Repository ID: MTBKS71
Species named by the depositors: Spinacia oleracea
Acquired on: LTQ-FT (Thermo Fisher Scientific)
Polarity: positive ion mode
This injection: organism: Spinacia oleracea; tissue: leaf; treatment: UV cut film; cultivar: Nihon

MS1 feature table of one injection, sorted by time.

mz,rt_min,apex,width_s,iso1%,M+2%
541.282,27.48,2.2e4,13,-,-
614.298,27.48,1.9e4,18,-,-
691.079,27.48,1.7e4,11,-,-
1105.707,27.48,1.2e4,18,-,-
1088.571,27.48,9.6e3,15,-,-
507.114,27.48,9.1e3,7,-,-
691.068,27.51,2.4e4,23,-,-
394.906,27.51,1.4e4,7,-,-
502.603,27.51,1.3e4,14,-,-
1088.580,27.51,1.3e4,13,-,-
425.283,27.51,1.2e4,18,-,-
309.998,27.51,1.1e4,7,-,-
266.233,27.51,1.0e4,35,-,-
815.933,27.51,9.9e3,20,-,-
932.064,27.51,9.4e3,16,-,-
825.392,27.54,2.7e4,12,54,-
614.287,27.54,2.4e4,11,-,-
552.859,27.54,2.1e4,26,-,-
425.279,27.54,1.4e4,19,-,-
987.446,27.54,1.2e4,14,60,-
368.575,27.54,1.1e4,26,-,-
236.184,27.56,3.1e4,16,-,-
614.247,27.59,2.1e4,12,-,-
552.832,27.59,1.8e4,12,-,-
425.257,27.59,1.5e4,12,-,-
368.555,27.59,1.2e4,8,-,-
460.689,27.59,8.9e3,10,-,-
614.273,27.62,3.1e4,15,-,-
691.056,27.62,3.0e4,10,-,-
789.768,27.62,2.7e4,13,-,-
394.893,27.62,2.3e4,13,-,-
502.591,27.62,2.2e4,8,-,-
1382.063,27.62,1.8e4,8,-,-
345.061,27.62,1.4e4,10,-,-
261.048,27.62,1.4e4,8,-,-
173.700,27.62,9.9e3,13,-,-
327.692,27.62,7.8e3,10,-,-
614.267,27.65,3.1e4,12,-,-
552.842,27.65,2.7e4,12,-,-
1129.371,27.65,2.6e4,17,72,22
921.393,27.65,2.1e4,10,-,-
1105.664,27.65,2.1e4,8,-,-
460.706,27.65,2.0e4,12,-,-
520.588,27.65,1.9e4,10,-,-
502.584,27.65,1.9e4,8,-,-
425.268,27.65,1.8e4,7,-,-
368.567,27.65,1.3e4,15,-,-
173.698,27.65,1.0e4,10,-,-
347.072,27.65,9.1e3,10,-,-
691.067,27.68,2.3e4,27,-,-
614.283,27.68,1.9e4,8,-,-
460.716,27.68,1.4e4,13,-,-
394.899,27.68,1.4e4,12,-,-
1070.459,27.70,1.7e4,15,98,-
552.872,27.70,9.3e3,7,-,-
378.030,27.70,7.8e3,15,-,-
691.089,27.73,2.1e4,10,-,-
789.813,27.73,1.7e4,8,-,-
502.616,27.73,1.2e4,7,-,-
394.901,27.76,1.3e4,8,-,-
812.417,27.79,1.7e4,24,-,-
957.472,27.79,9.0e3,12,-,-
1103.529,27.81,2.1e4,12,56,-
308.001,27.81,1.4e4,31,-,-
502.586,27.81,1.3e4,14,-,-
460.701,27.84,1.3e4,7,-,-
1252.600,27.87,2.9e4,9,76,-
614.259,27.87,2.1e4,12,-,-
394.883,27.87,1.5e4,5,-,-
679.370,27.87,1.5e4,12,-,-
502.577,27.87,1.4e4,8,-,-
425.260,27.87,1.2e4,9,-,-
368.561,27.87,9.5e3,29,-,-
503.338,27.87,8.9e3,9,-,-
1089.514,27.90,9.2e3,7,-,-
394.900,27.93,1.1e4,12,-,-
381.036,27.93,9.9e3,29,-,-
616.291,27.96,2.6e4,9,-,-
789.791,27.96,1.5e4,14,-,-
552.860,27.96,1.5e4,9,-,-
350.117,27.99,2.6e4,29,-,-
998.257,27.99,2.6e4,9,159,-
236.184,27.99,2.5e4,23,-,-
614.289,27.99,1.9e4,10,-,-
612.210,27.99,1.0e4,99,-,-
460.724,28.02,8.5e3,9,-,-
382.030,28.02,8.1e3,38,-,-
600.296,28.07,3.0e4,14,-,-
614.299,28.07,1.7e4,9,-,-
552.871,28.07,1.4e4,7,-,-
679.370,28.10,3.2e4,7,43,-
825.429,28.10,2.3e4,7,-,-
861.510,28.10,2.1e4,11,50,17
1120.558,28.10,2.1e4,9,80,-
691.089,28.10,1.8e4,12,-,-
971.488,28.10,1.3e4,7,46,-
394.909,28.10,1.0e4,14,-,-
425.287,28.10,9.6e3,12,-,-
614.308,28.13,1.6e4,11,-,-
502.615,28.13,1.1e4,11,-,-
1105.723,28.13,1.0e4,11,-,-
368.589,28.13,8.4e3,5,-,-
541.616,28.19,8.1e3,18,-,-
266.233,28.19,7.9e3,29,-,-
691.052,28.22,2.0e4,18,-,-
309.998,28.22,1.4e4,31,-,-
308.001,28.22,1.0e4,12,-,-
460.705,28.22,1.0e4,18,-,-
1307.594,28.25,1.9e4,9,-,-
541.282,28.25,1.9e4,23,-,-
1382.091,28.25,1.0e4,16,-,-
691.067,28.28,2.0e4,9,-,-
614.283,28.28,1.9e4,10,-,-
789.787,28.28,1.6e4,19,-,-
921.411,28.28,1.2e4,20,-,-
425.276,28.28,1.1e4,10,-,-
350.117,28.34,2.6e4,15,22,-
691.039,28.34,1.3e4,10,-,-
394.892,28.34,1.2e4,27,-,-
552.835,28.34,1.0e4,10,-,-
812.422,28.37,1.3e4,26,-,-
1140.660,28.37,1.1e4,36,40,-
810.454,28.40,1.2e4,8,78,-
502.588,28.40,8.1e3,22,-,-
810.624,28.42,1.4e4,16,-,-
1009.192,28.45,2.4e4,6,63,-
1113.372,28.45,1.2e4,8,65,-
460.723,28.45,8.4e3,20,-,-
1062.462,28.45,8.4e3,6,98,-
502.606,28.47,1.0e4,18,-,-
374.160,28.50,1.4e4,10,-,-
178.372,28.50,1.3e4,5,52,-
810.791,28.50,1.3e4,22,-,-
610.213,28.50,1.0e4,247,-,-
502.612,28.50,9.2e3,18,-,-
1143.386,28.56,3.1e4,12,60,21
691.066,28.56,2.0e4,9,-,-
267.558,28.56,1.8e4,9,-,-
381.036,28.56,1.3e4,96,-,-
534.603,28.56,1.0e4,9,-,-
378.030,28.56,9.1e3,23,-,-
268.056,28.56,8.0e3,9,-,-
368.574,28.56,8.0e3,22,-,-
1077.467,28.58,1.1e4,10,147,-
846.973,28.61,1.4e4,9,-,-
460.713,28.61,1.4e4,82,-,-
691.037,28.64,1.8e4,26,-,-
552.832,28.64,1.4e4,8,-,-
394.886,28.64,1.0e4,10,-,-
425.263,28.64,1.0e4,15,-,-
460.696,28.64,9.3e3,12,-,-
614.268,28.67,1.4e4,19,-,-
1002.457,28.70,8.1e3,17,-,-
789.750,28.73,1.3e4,12,-,-
394.880,28.73,1.1e4,15,-,-
382.030,28.73,9.6e3,51,-,-
309.998,28.73,8.9e3,8,-,-
236.184,28.76,2.8e4,42,-,-
541.282,28.76,2.0e4,32,-,-
809.397,28.81,1.5e4,17,-,-
789.778,28.81,1.2e4,7,-,-
350.117,28.84,2.4e4,12,-,-
971.452,28.84,1.9e4,22,68,-
551.353,28.87,1.5e4,123,68,-
1201.692,28.87,1.4e4,7,-,-
1202.025,28.87,1.1e4,7,-,-
368.573,28.87,9.4e3,50,-,-
1204.627,28.87,8.4e3,10,100,-
344.150,28.90,2.9e4,7,24,-
1120.732,28.90,1.5e4,158,-,-
1204.378,28.93,9.0e3,12,99,-
811.391,28.93,8.8e3,26,-,-
808.793,28.96,2.6e4,7,-,-
692.823,28.96,2.5e4,20,-,-
807.930,28.96,1.7e4,20,-,-
541.616,28.96,9.0e3,9,-,-
968.951,28.99,3.1e4,20,-,-
614.297,28.99,2.4e4,14,-,-
552.867,28.99,2.0e4,18,-,-
394.906,28.99,1.4e4,27,-,-
425.284,28.99,1.3e4,21,-,-
460.722,28.99,1.2e4,14,-,-
810.793,28.99,1.1e4,20,-,-
693.110,28.99,9.9e3,18,-,-
425.289,28.99,9.2e3,18,-,-
403.978,28.99,8.6e3,16,-,-
692.680,29.02,2.6e4,14,-,-
691.082,29.02,2.2e4,20,-,-
1409.626,29.02,2.2e4,7,-,-
810.626,29.02,1.6e4,14,21,-
308.001,29.02,1.4e4,28,-,-
1211.186,29.02,1.2e4,16,124,-
1211.436,29.02,1.2e4,18,81,-
552.881,29.02,9.0e3,22,-,-
269.801,29.02,8.9e3,52,-,-
810.960,29.02,8.7e3,11,-,-
460.730,29.02,8.4e3,11,-,-
692.537,29.05,1.7e4,12,-,-
692.967,29.05,1.7e4,11,-,-
539.600,29.05,1.0e4,45,-,-
425.265,29.05,9.6e3,34,-,-
359.733,29.05,9.0e3,30,-,-
815.959,29.05,9.0e3,20,104,-
215.843,29.05,8.1e3,34,-,-
692.391,29.05,7.9e3,18,-,-
350.117,29.07,2.8e4,49,-,-
552.857,29.07,2.1e4,22,-,-
921.435,29.07,1.4e4,18,-,-
1382.086,29.07,1.3e4,25,-,-
815.953,29.07,8.5e3,16,111,-
425.273,29.10,1.5e4,15,-,-
921.413,29.10,1.4e4,16,-,-
810.460,29.10,1.1e4,9,-,-
359.735,29.10,9.5e3,85,-,-
1307.596,29.13,2.1e4,7,63,-
460.725,29.13,1.5e4,14,-,-
852.474,29.13,1.1e4,23,-,-
368.581,29.13,1.0e4,18,-,-
269.804,29.13,9.8e3,25,-,-
215.842,29.13,8.3e3,61,-,-
815.787,29.13,8.0e3,13,158,-
691.065,29.16,2.3e4,20,-,-
552.850,29.16,1.9e4,16,-,-
789.786,29.16,1.8e4,27,-,-
1012.570,29.16,1.6e4,16,-,-
394.897,29.16,1.5e4,34,-,-
502.594,29.16,1.5e4,16,-,-
1105.684,29.16,1.4e4,25,-,-
847.142,29.16,1.2e4,15,-,-
723.981,29.16,1.2e4,22,-,-
847.308,29.16,1.1e4,13,-,-
368.569,29.16,1.1e4,40,-,-
539.593,29.16,8.2e3,13,-,-
394.900,29.20,1.5e4,31,-,-
309.998,29.20,1.4e4,34,-,-
614.285,29.23,1.9e4,45,-,-
425.278,29.23,1.2e4,15,-,-
460.716,29.23,1.2e4,31,-,-
1266.214,29.23,9.6e3,13,-,-
723.838,29.26,1.5e4,24,-,-
724.125,29.26,1.3e4,15,-,-
844.447,29.26,1.3e4,18,54,-
723.695,29.26,1.2e4,18,-,-
724.267,29.26,1.1e4,22,-,-
852.139,29.26,9.0e3,11,105,-
368.578,29.26,8.6e3,30,-,-
541.282,29.29,2.4e4,40,-,-
897.488,29.29,1.2e4,7,-,-
394.883,29.29,1.1e4,13,-,-
460.696,29.29,1.1e4,16,-,-
921.400,29.32,1.3e4,34,-,-
1382.069,29.35,1.3e4,22,-,-
308.001,29.35,1.1e4,22,-,-
789.764,29.38,1.5e4,13,-,-
460.704,29.38,1.1e4,20,-,-
502.584,29.38,1.0e4,26,-,-
845.146,29.41,1.9e4,13,-,-
691.055,29.44,2.0e4,18,-,-
1105.667,29.44,1.1e4,20,-,-
394.890,29.44,9.6e3,22,-,-
309.998,29.47,1.0e4,9,-,-
308.001,29.50,1.2e4,7,-,-
304.640,29.53,8.6e3,127,-,-
812.420,29.56,1.2e4,101,-,-
691.080,29.62,1.3e4,7,-,-
614.294,29.62,1.2e4,13,-,-
308.001,29.62,1.1e4,11,-,-
309.998,29.65,1.3e4,14,-,-
502.600,29.71,1.2e4,23,-,-
551.854,29.71,1.0e4,34,-,-
425.280,29.71,1.0e4,23,-,-
460.720,29.71,9.7e3,20,-,-
1382.096,29.71,9.5e3,16,-,-
236.183,29.74,2.2e4,14,-,-
1382.018,29.77,9.8e3,12,-,-
425.256,29.77,9.4e3,20,-,-
502.574,29.77,9.2e3,18,-,-
460.693,29.77,8.9e3,20,-,-
691.032,29.80,1.7e4,16,-,-
552.822,29.80,1.2e4,14,-,-
524.262,29.83,8.6e3,7,-,-
691.044,29.91,1.4e4,14,-,-
789.761,29.91,1.1e4,9,-,-
460.703,29.91,8.2e3,7,-,-
1382.066,29.94,1.1e4,9,-,-
309.998,29.94,1.0e4,18,-,-
1105.666,29.94,9.5e3,21,-,-
552.846,29.97,1.4e4,20,-,-
381.036,29.97,1.2e4,27,-,-
394.893,29.97,1.1e4,23,-,-
502.588,29.97,1.1e4,20,-,-
425.272,29.97,9.5e3,11,-,-
470.358,29.97,8.6e3,68,-,-
541.282,30.00,2.5e4,67,-,-
236.184,30.00,2.4e4,7,-,-
614.288,30.00,1.2e4,11,-,-
1105.698,30.00,8.4e3,7,-,-
236.184,30.09,2.4e4,24,-,-
614.262,30.09,1.6e4,49,-,-
1045.568,30.12,2.7e4,17,-,-
809.397,30.12,1.6e4,26,-,-
1044.566,30.12,1.3e4,19,-,-
381.036,30.12,1.2e4,16,-,-
789.743,30.12,1.2e4,17,-,-
870.973,30.12,9.6e3,12,68,-
1156.512,30.15,1.5e4,9,39,-
349.578,30.18,1.6e4,8,27,-
1382.042,30.18,1.1e4,14,-,-
394.887,30.18,1.1e4,23,-,-
1307.433,30.18,1.0e4,8,-,-
974.532,30.18,1.0e4,8,108,-
1157.179,30.18,9.3e3,9,-,-
1155.842,30.18,8.6e3,7,-,-
691.038,30.21,1.8e4,12,-,-
311.222,30.21,1.8e4,10,-,-
552.829,30.21,1.5e4,19,-,-
502.573,30.21,1.1e4,17,-,-
394.881,30.21,9.6e3,23,-,-
378.030,30.21,7.9e3,30,-,-
425.264,30.24,1.0e4,65,-,-
921.365,30.26,1.3e4,16,-,-
1105.635,30.26,9.6e3,19,-,-
249.206,30.26,8.4e3,7,-,-
551.854,30.29,8.2e3,40,-,-
547.146,30.32,1.1e4,7,-,-
614.281,30.32,9.7e3,5,-,-
552.858,30.32,7.8e3,12,-,-
308.001,30.35,1.3e4,11,-,-
394.890,30.41,1.1e4,12,-,-
502.593,30.41,1.0e4,14,-,-
995.955,30.41,8.6e3,16,57,-
394.886,30.44,1.1e4,23,-,-
347.077,30.47,2.8e4,10,13,-
996.156,30.47,9.1e3,19,-,-
425.247,30.47,8.0e3,23,-,-
691.049,30.50,1.9e4,47,-,-
669.146,30.50,1.6e4,9,44,-
552.839,30.50,1.5e4,18,-,-
789.763,30.50,1.3e4,19,-,-
502.581,30.50,1.0e4,14,-,-
460.702,30.50,1.0e4,37,-,-
1105.659,30.50,9.6e3,18,-,-
236.184,30.53,2.3e4,32,-,-
552.850,30.53,1.5e4,18,-,-
394.895,30.53,1.1e4,7,-,-
425.271,30.53,1.1e4,23,-,-
996.357,30.53,1.1e4,14,-,-
460.710,30.53,9.8e3,23,-,-
394.881,30.59,1.1e4,21,-,-
309.998,30.62,1.3e4,28,-,-
502.574,30.62,1.1e4,21,-,-
460.693,30.62,1.1e4,16,-,-
425.257,30.62,1.1e4,26,-,-
614.252,30.64,1.8e4,16,-,-
691.029,30.64,1.7e4,23,-,-
394.876,30.64,1.2e4,9,-,-
1105.616,30.64,9.7e3,11,-,-
460.686,30.64,9.4e3,7,-,-
552.848,30.70,1.1e4,9,-,-
691.054,30.73,1.5e4,9,-,-
405.207,30.73,9.6e3,109,-,-
502.585,30.73,9.0e3,5,-,-
614.283,30.76,1.3e4,9,-,-
552.856,30.76,1.1e4,9,-,-
789.789,30.76,1.0e4,12,-,-
350.117,30.79,2.9e4,65,16,-
304.640,30.79,9.4e3,124,-,-
699.157,30.82,2.6e4,9,40,-
236.184,30.82,2.2e4,12,-,-
308.001,30.82,1.3e4,33,-,-
683.162,30.85,2.4e4,9,-,-
1105.711,30.85,9.0e3,12,-,-
810.889,30.88,1.5e4,519,-,-
921.432,30.88,1.1e4,10,-,-
541.617,30.88,9.3e3,28,-,-
691.075,30.91,1.8e4,9,-,-
614.291,30.91,1.7e4,9,-,-
552.863,30.91,1.4e4,9,-,-
502.604,30.91,1.2e4,12,-,-
460.720,30.91,1.1e4,21,-,-
425.284,30.91,9.9e3,7,-,-
552.854,30.94,1.5e4,9,-,-
1382.079,30.94,1.2e4,16,-,-
1105.676,30.94,1.2e4,16,-,-
552.843,30.99,1.4e4,9,-,-
309.998,31.02,1.4e4,25,-,-
308.001,31.02,1.1e4,7,-,-
394.897,31.05,1.3e4,33,-,-
425.273,31.05,9.6e3,16,-,-
382.030,31.08,8.9e3,100,-,-
818.413,31.08,8.5e3,12,-,-
794.406,31.11,8.1e3,7,-,-
611.288,31.14,2.5e4,822,-,-
381.036,31.14,1.3e4,123,-,-
691.075,31.17,1.8e4,16,-,-
789.797,31.17,1.5e4,16,-,-
653.152,31.17,1.5e4,7,-,-
394.907,31.17,1.1e4,30,-,-
921.424,31.17,1.0e4,21,-,-
552.865,31.20,1.5e4,14,-,-
